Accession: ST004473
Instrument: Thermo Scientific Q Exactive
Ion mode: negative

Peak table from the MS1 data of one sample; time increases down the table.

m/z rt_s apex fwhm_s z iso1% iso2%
329.174 1032 1.2e5 6 - - -
140.009 1032 1.0e5 5 - - -
248.985 1032 2.9e5 9 - - -
517.955 1032 2.5e5 6 - - -
443.996 1032 2.5e5 10 - - -
387.268 1032 2.3e5 5 - - -
232.965 1032 1.7e5 11 - - -
101.010 1033 1.7e5 8 - - -
210.000 1033 1.0e5 3 - - -
411.983 1034 3.1e5 14 - - -
533.986 1034 2.5e5 8 - - -
662.909 1034 2.2e5 11 - - -
340.990 1034 2.1e5 13 - - -
245.997 1034 1.9e5 4 - - -
682.937 1034 1.8e5 13 - - -
563.956 1034 1.5e5 7 - - -
578.952 1034 1.4e5 7 - - -
650.013 1034 9.6e4 7 - - -
712.963 1034 4.2e5 12 - - -
778.935 1034 3.1e5 8 - - -
180.931 1034 3.0e5 8 - - -
404.998 1034 2.9e5 13 - - -
98.975 1034 2.9e5 3 - - -
688.944 1034 2.9e5 5 - - -
606.999 1034 2.6e5 16 - - -
491.953 1034 2.6e5 8 - - -
744.911 1034 2.1e5 12 - - -
650.989 1034 1.7e5 11 - - -
246.857 1034 1.6e5 11 - - -
264.008 1034 1.6e5 19 - - -
522.954 1034 1.5e5 4 - - -
328.793 1034 1.3e5 9 - - -
674.950 1035 2.9e5 17 - - -
568.986 1035 2.8e5 14 - - -
532.954 1035 1.9e5 7 - - -
500.977 1035 1.8e5 4 - - -
180.038 1035 1.6e5 11 - - -
558.943 1035 1.3e5 4 - - -
151.040 1035 1.2e5 138 - - -
369.980 1035 4.3e5 22 - - -
227.005 1035 2.1e5 10 - - -
487.931 1035 2.1e5 7 - - -
141.235 1035 1.5e5 4 - - -
247.106 1035 1.4e5 11 - - -
265.075 1035 1.3e5 2 - - -
900.930 1035 1.2e5 3 - - -
610.935 1036 3.4e5 7 - - -
181.087 1036 3.1e5 12 - - -
120.016 1036 2.9e5 10 - - -
573.956 1036 2.5e5 9 - - -
838.956 1036 2.0e5 4 - - -
794.966 1036 1.9e5 15 - - -
590.941 1036 1.4e5 8 - - -
546.962 1036 1.2e5 5 - - -
512.958 1036 3.3e5 8 - - -
614.958 1036 2.6e5 8 - - -
263.148 1036 2.3e5 12 - - -
109.041 1036 1.8e5 6 - - -
138.988 1036 1.7e5 12 - - -
197.049 1036 1.4e5 9 - - -
708.943 1036 8.9e4 4 - - -
918.979 1037 3.0e5 9 - - -
495.946 1037 2.5e5 9 - - -
682.962 1037 1.2e5 4 - - -
265.017 1037 3.7e5 17 - - -
770.948 1037 3.4e5 3 - - -
412.967 1037 2.9e5 16 - - -
422.969 1037 2.2e5 7 - - -
574.953 1037 1.5e5 6 - - -
775.934 1037 1.3e5 4 - - -
410.721 1037 1.3e5 15 - - -
520.973 1037 1.2e5 8 - - -
836.977 1038 4.2e5 17 - - -
528.932 1038 2.0e5 9 - - -
151.061 1038 1.7e5 66 - - -
137.028 1038 1.7e5 6 - - -
236.065 1038 1.7e5 9 - - -
157.087 1038 1.5e5 4 - - -
741.928 1038 1.3e5 4 - - -
475.950 1039 4.3e5 10 - - -
536.948 1039 3.0e5 12 - - -
647.943 1039 2.4e5 13 - - -
746.987 1039 2.3e5 10 - - -
643.979 1039 2.2e5 16 - - -
696.961 1039 2.2e5 6 - - -
213.086 1039 2.0e5 9 - - -
811.949 1039 1.9e5 4 - - -
121.014 1039 1.9e5 11 - - -
756.954 1039 1.8e5 4 - - -
630.932 1039 1.7e5 4 - - -
500.965 1039 1.7e5 7 - - -
553.960 1039 3.5e5 14 - - -
513.488 1039 2.3e5 2 - - -
729.946 1039 2.2e5 8 - - -
487.001 1039 1.6e5 4 - - -
329.175 1039 1.5e5 10 - - -
733.940 1040 3.6e5 11 2 68 -
546.974 1040 2.0e5 7 - - -
492.006 1040 1.9e5 10 - - -
826.915 1040 1.6e5 13 - - -
140.981 1040 1.3e5 16 - - -
566.470 1040 3.6e5 7 - - -
410.003 1040 1.9e5 15 - - -
141.124 1040 1.6e5 21 - - -
602.977 1041 3.1e5 15 - - -
344.813 1041 2.7e5 6 - - -
522.954 1041 2.6e5 6 - - -
265.075 1041 2.0e5 4 - - -
521.967 1041 1.9e5 8 - - -
722.962 1041 1.9e5 3 - - -
262.878 1041 1.9e5 6 - - -
512.958 1041 1.8e5 3 - - -
171.027 1041 1.5e5 15 - - -
651.937 1042 3.3e5 13 - - -
345.219 1042 3.3e5 22 - - -
263.149 1042 2.5e5 17 - - -
396.972 1042 2.5e5 26 - - -
124.002 1042 2.4e5 14 - - -
166.994 1042 2.2e5 9 - - -
650.013 1042 2.0e5 4 - - -
893.952 1042 1.8e5 6 - - -
563.471 1042 1.8e5 4 - - -
223.058 1042 1.5e5 9 - - -
447.967 1042 1.5e5 4 - - -
305.083 1042 1.1e5 6 - - -
141.046 1042 1.1e5 5 - - -
183.013 1043 3.6e5 10 - - -
674.981 1043 3.4e5 5 - - -
676.965 1043 3.2e5 15 - - -
655.959 1043 2.8e5 13 - - -
551.975 1043 2.5e5 4 - - -
566.971 1043 2.2e5 3 - - -
365.964 1043 2.0e5 11 - - -
226.027 1043 1.8e5 12 - - -
307.998 1043 1.7e5 15 - - -
942.940 1043 1.5e5 7 - - -
591.971 1043 8.5e4 2 - - -
693.439 1043 2.7e5 12 - - -
860.938 1043 2.5e5 12 - - -
804.953 1043 2.3e5 7 - - -
660.955 1043 2.1e5 22 - - -
225.994 1043 2.0e5 8 - - -
623.970 1043 1.6e5 11 - - -
495.006 1043 1.4e5 9 - - -
344.810 1044 3.1e5 11 - - -
782.956 1044 3.1e5 15 - - -
262.876 1044 2.8e5 23 - - -
864.960 1044 2.7e5 3 - - -
813.016 1044 2.7e5 10 - - -
764.941 1044 2.4e5 10 - - -
636.464 1044 1.8e5 6 - - -
771.478 1044 1.6e5 4 - - -
673.028 1044 4.3e5 17 - - -
537.016 1044 4.2e5 8 - - -
868.925 1044 4.0e5 8 - - -
950.927 1044 3.5e5 7 - - -
493.985 1044 3.0e5 8 - - -
587.963 1044 2.9e5 4 - - -
413.003 1044 2.6e5 8 - - -
615.953 1044 2.5e5 3 - - -
248.997 1044 2.3e5 8 - - -
670.468 1044 1.7e5 4 - - -
700.954 1045 4.1e5 14 - - -
592.977 1045 2.9e5 4 - - -
568.010 1045 2.4e5 9 - - -
715.982 1045 2.3e5 6 - - -
478.974 1045 1.8e5 4 - - -
484.467 1045 1.7e5 4 - - -
411.253 1045 1.4e5 23 - - -
635.963 1045 4.1e5 16 - - -
513.488 1045 4.0e5 7 - - -
714.955 1045 3.4e5 12 - - -
758.969 1045 3.2e5 8 - - -
685.976 1045 2.2e5 5 - - -
82.003 1045 2.1e5 6 - - -
504.996 1045 1.6e5 4 - - -
131.082 1045 1.6e5 7 - - -
664.983 1046 3.8e5 3 - - -
428.014 1046 2.6e5 24 - - -
140.988 1046 1.8e5 7 - - -
751.984 1046 3.5e5 11 - - -
344.813 1046 3.2e5 10 - - -
804.965 1046 3.2e5 6 - - -
525.468 1046 2.5e5 17 - - -
98.975 1046 2.5e5 19 - - -
262.878 1046 2.5e5 3 - - -
560.978 1046 2.2e5 6 - - -
689.976 1046 2.1e5 8 - - -
210.000 1046 1.7e5 4 - - -
362.982 1046 1.4e5 9 - - -
305.083 1046 9.9e4 6 - - -
582.981 1047 4.2e5 4 - - -
966.959 1047 3.7e5 17 - - -
628.965 1047 3.2e5 8 - - -
422.968 1047 1.9e5 3 - - -
742.458 1047 9.3e4 4 - - -
640.457 1048 3.8e5 11 - - -
390.034 1048 3.5e5 12 - - -
863.005 1048 2.8e5 6 - - -
939.447 1048 2.3e5 11 - - -
390.001 1048 2.2e5 12 - - -
389.006 1048 2.0e5 24 - - -
669.966 1048 3.7e5 6 - - -
824.962 1048 3.4e5 5 - - -
799.969 1048 3.3e5 4 - - -
979.949 1048 3.1e5 10 - - -
595.992 1048 2.8e5 11 - - -
886.963 1048 2.8e5 10 - - -
636.018 1048 2.6e5 7 - - -
754.949 1048 1.4e5 6 - - -
155.032 1048 1.3e5 5 - - -
171.103 1048 1.0e5 5 - - -
486.006 1049 2.9e5 26 - - -
838.044 1049 2.8e5 6 - - -
768.522 1049 4.2e5 8 2 62 -
648.473 1049 4.0e5 3 - - -
781.002 1049 3.7e5 7 - - -
224.015 1049 3.4e5 33 - - -
705.985 1049 2.8e5 11 - - -
140.009 1049 2.1e5 10 - - -
554.040 1049 1.8e5 7 - - -
593.477 1049 1.5e5 4 - - -
157.087 1049 9.0e4 3 - - -
682.962 1049 8.2e4 4 - - -
938.947 1050 4.1e5 7 1 60 -
710.968 1050 3.9e5 4 - - -
717.018 1050 3.8e5 11 - - -
850.524 1050 3.7e5 6 - - -
950.927 1050 3.5e5 6 - - -
874.986 1050 3.4e5 7 - - -
563.013 1050 3.4e5 4 - - -
308.031 1050 3.2e5 6 - - -
717.966 1050 2.5e5 11 - - -
897.497 1050 2.2e5 8 - - -
365.964 1050 2.1e5 11 - - -
722.949 1050 2.1e5 4 - - -
493.340 1050 8.3e4 8 - - -
856.944 1050 4.3e5 12 2 73 -
741.955 1050 3.8e5 6 - - -
692.974 1050 3.2e5 7 - - -
550.620 1050 3.1e5 9 - - -
562.970 1050 2.9e5 4 - - -
811.978 1050 2.7e5 8 - - -
551.444 1050 2.6e5 11 - - -
728.022 1050 2.3e5 8 - - -
495.006 1050 1.9e5 4 - - -
691.186 1050 1.0e5 4 - - -
224.999 1051 4.3e5 35 - - -
141.966 1051 4.3e5 18 - - -
505.473 1051 4.1e5 17 - - -
469.358 1051 3.6e5 4 - - -
541.966 1051 2.8e5 10 - - -
619.020 1051 2.3e5 12 - - -
852.950 1051 2.0e5 5 - - -
701.023 1051 1.9e5 5 - - -
756.040 1052 3.8e5 5 - - -
891.024 1052 3.6e5 3 2 68 -
345.222 1052 3.5e5 4 - - -
932.026 1052 3.5e5 4 - - -
493.492 1052 3.5e5 7 - - -
816.443 1052 3.4e5 4 - - -
603.972 1052 3.1e5 13 - - -
742.958 1052 3.1e5 8 - - -
644.974 1052 3.1e5 12 - - -
604.958 1052 3.0e5 8 - - -
996.987 1052 2.8e5 8 - - -
898.446 1052 2.7e5 5 - - -
118.969 1052 2.3e5 7 - - -
823.958 1052 2.1e5 4 - - -
447.967 1052 2.0e5 4 - - -
887.456 1052 2.0e5 7 - - -
932.526 1052 1.9e5 5 - - -
534.994 1052 3.5e5 10 - - -
942.998 1052 3.0e5 11 - - -
82.003 1052 2.8e5 7 - - -
582.968 1052 2.7e5 11 - - -
697.957 1052 2.6e5 4 - - -
674.981 1052 2.6e5 5 - - -
687.019 1052 2.4e5 5 - - -
592.976 1052 2.4e5 6 - - -
225.027 1052 2.3e5 6 - - -
779.959 1052 2.0e5 3 - - -
566.972 1052 1.9e5 4 - - -
427.300 1052 1.7e5 20 - - -
636.493 1053 3.8e5 11 - - -
770.977 1053 3.4e5 14 2 74 -
718.467 1053 2.7e5 7 - - -
616.984 1053 2.3e5 4 - - -
682.937 1053 1.9e5 6 - - -
487.001 1053 1.8e5 4 - - -
426.736 1053 1.8e5 7 - - -
650.013 1053 1.6e5 4 - - -
484.467 1053 9.2e4 3 - - -
180.932 1053 3.1e5 10 - - -
492.006 1053 1.6e5 4 - - -
794.966 1054 1.5e5 6 - - -
651.937 1054 4.2e5 9 - - -
144.024 1054 3.9e5 21 - - -
404.003 1054 3.3e5 9 - - -
561.975 1054 3.0e5 6 - - -
587.963 1054 2.7e5 8 - - -
778.935 1054 2.3e5 4 - - -
606.941 1054 2.2e5 4 - - -
180.041 1054 2.2e5 4 - - -
602.976 1054 2.2e5 4 - - -
942.940 1054 1.8e5 3 - - -
283.961 1054 1.6e5 11 - - -
197.049 1054 1.6e5 3 - - -
635.963 1055 3.9e5 3 - - -
594.961 1055 2.9e5 5 - - -
536.947 1055 2.7e5 4 - - -
610.936 1055 2.5e5 3 - - -
614.957 1055 2.3e5 3 - - -
510.016 1055 2.3e5 4 - - -
569.934 1055 2.1e5 8 - - -
532.954 1055 2.1e5 5 - - -
744.912 1055 2.0e5 6 - - -
322.000 1055 1.8e5 8 - - -
560.978 1055 1.8e5 7 - - -
236.065 1055 1.6e5 4 - - -
606.999 1055 1.6e5 5 - - -
142.966 1055 1.1e5 9 - - -
362.988 1055 1.1e5 4 - - -
548.956 1055 4.3e5 5 - - -
577.949 1055 3.9e5 3 - - -
630.960 1055 3.6e5 6 - - -
553.960 1055 3.4e5 3 - - -
712.963 1055 2.9e5 3 - - -
227.005 1055 2.7e5 3 - - -
565.940 1055 2.2e5 5 - - -
647.943 1055 2.1e5 3 - - -
688.945 1055 2.0e5 5 - - -
568.985 1055 1.9e5 5 - - -
322.995 1055 1.9e5 3 - - -
591.971 1055 1.7e5 4 - - -
517.452 1055 1.5e5 4 - - -
674.950 1055 1.5e5 3 - - -
454.945 1055 1.5e5 3 - - -
860.937 1055 1.4e5 6 - - -
203.033 1055 1.3e5 4 - - -
328.000 1055 1.3e5 3 - - -
410.720 1055 1.3e5 6 - - -
654.921 1055 1.2e5 3 - - -
443.996 1055 1.2e5 4 - - -
155.065 1055 1.1e5 6 - - -
558.943 1055 6.2e4 3 - - -
533.986 1056 3.2e5 4 - - -
495.946 1056 3.0e5 7 1 38 -
696.932 1056 2.7e5 4 - - -
196.983 1056 2.6e5 10 - - -
524.939 1056 2.1e5 3 - - -
528.932 1056 2.1e5 4 - - -
662.909 1056 2.1e5 5 - - -
660.955 1056 1.8e5 3 - - -
380.935 1056 1.6e5 6 - - -
264.008 1056 1.5e5 8 - - -
590.941 1056 1.5e5 4 - - -
508.938 1056 1.4e5 4 - - -
728.880 1056 1.1e5 5 - - -
638.891 1056 9.8e4 3 - - -
442.935 1056 9.3e4 4 - - -
614.929 1057 2.8e5 6 - - -
422.968 1057 1.4e5 3 - - -
452.984 1057 1.1e5 4 - - -
507.926 1057 1.1e5 2 - - -
361.993 1057 9.4e4 3 - - -
158.989 1057 3.8e5 11 - - -
196.994 1057 3.7e5 5 - - -
346.011 1057 2.8e5 8 - - -
157.994 1057 2.2e5 10 - - -
580.905 1057 2.1e5 4 - - -
532.925 1057 2.0e5 5 - - -
600.934 1057 1.7e5 5 - - -
646.877 1057 1.5e5 3 - - -
451.975 1057 1.4e5 3 - - -
572.918 1057 1.3e5 2 - - -
96.977 1057 1.2e5 7 - - -
280.969 1057 1.2e5 7 - - -
552.928 1057 1.1e5 3 - - -
492.907 1057 8.6e4 3 - - -
96.939 1057 7.7e4 3 - - -
101.981 1058 4.0e5 3 - - -
232.979 1058 2.3e5 3 - - -
330.964 1058 2.2e5 7 - - -
450.922 1058 2.1e5 6 - - -
564.874 1058 1.9e5 5 - - -
245.997 1058 1.8e5 5 - - -
173.957 1058 1.6e5 2 - - -
232.925 1058 1.6e5 5 - - -
518.931 1058 1.5e5 6 - - -
470.925 1058 1.2e5 4 - - -
542.892 1058 1.0e5 3 - - -
490.915 1058 1.0e5 3 - - -
446.929 1058 1.0e5 2 - - -
287.969 1058 9.2e4 6 - - -
462.938 1058 9.2e4 5 - - -
121.031 1058 8.6e4 10 - - -
157.053 1058 7.3e4 5 - - -
223.128 1058 4.1e5 3 - - -
222.915 1058 3.6e5 5 - - -
